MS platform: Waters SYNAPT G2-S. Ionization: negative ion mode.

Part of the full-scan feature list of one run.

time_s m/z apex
344 455.150 2.1e2
346 381.101 2.2e3
346 429.213 2.0e3
346 443.192 1.4e3
346 222.077 1.1e3
346 439.164 8.6e2
346 244.155 8.1e2
346 373.152 8.1e2
346 225.055 7.1e2
346 462.967 5.2e2
346 271.061 4.6e2
346 357.101 4.5e2
346 266.139 3.2e2
346 333.619 2.8e2
346 343.917 2.4e2
346 509.018 2.2e2
347 363.166 2.9e3
347 257.082 1.6e3
347 223.040 9.6e2
347 301.148 7.7e2
347 345.155 6.1e2
347 559.116 3.9e2
347 243.124 3.4e2
347 309.133 2.2e2
347 704.976 2.1e2
348 271.155 2.0e3
348 351.018 2.0e3
348 209.061 6.7e2
348 423.167 5.4e2
348 255.160 4.8e2
348 339.144 3.7e2
348 147.045 3.7e2
348 301.129 2.9e2
348 333.655 2.7e2
348 316.123 2.4e2
349 432.225 2.1e3
349 367.014 1.1e3
349 365.026 8.9e2
349 215.002 7.6e2
349 372.149 4.0e2
349 135.045 3.7e2
349 349.088 2.9e2
349 333.671 2.7e2
349 361.188 2.6e2
350 419.229 3.5e3
350 269.176 3.5e3
350 164.071 1.4e3
350 179.107 1.4e3
350 401.146 1.1e3
350 528.054 5.9e2
350 225.113 5.7e2
350 291.090 5.3e2
350 366.025 3.7e2
350 287.057 2.9e2
350 523.099 2.6e2
350 335.118 2.3e2
351 275.093 2.5e3
351 245.139 2.5e3
351 491.120 1.6e3
351 287.150 1.5e3
351 441.180 1.4e3
351 157.123 1.1e3
351 425.217 7.1e2
351 265.144 6.2e2
351 557.108 5.2e2
351 611.304 4.1e2
351 236.055 2.7e2
351 637.140 2.5e2
351 530.069 2.3e2
352 445.115 3.7e3
352 358.133 2.6e3
352 268.038 2.3e3
352 477.141 2.0e3
352 303.146 1.2e3
352 447.198 1.1e3
352 427.196 5.5e2
352 469.182 4.8e2
352 461.243 3.3e2
352 261.009 2.2e2
353 420.224 3.5e3
353 503.083 3.2e3
353 403.196 1.4e3
353 525.155 1.4e3
353 486.181 1.1e3
353 333.154 9.7e2
353 287.107 9.4e2
353 431.227 9.2e2
353 381.159 8.6e2
353 725.346 8.1e2
353 621.110 7.7e2
353 240.042 6.0e2
353 325.130 5.8e2
353 317.195 5.2e2
353 475.088 4.0e2
353 376.140 2.7e2
354 211.043 3.5e3
354 284.150 2.3e3
354 527.049 2.2e3
354 445.244 2.0e3
354 449.109 1.8e3
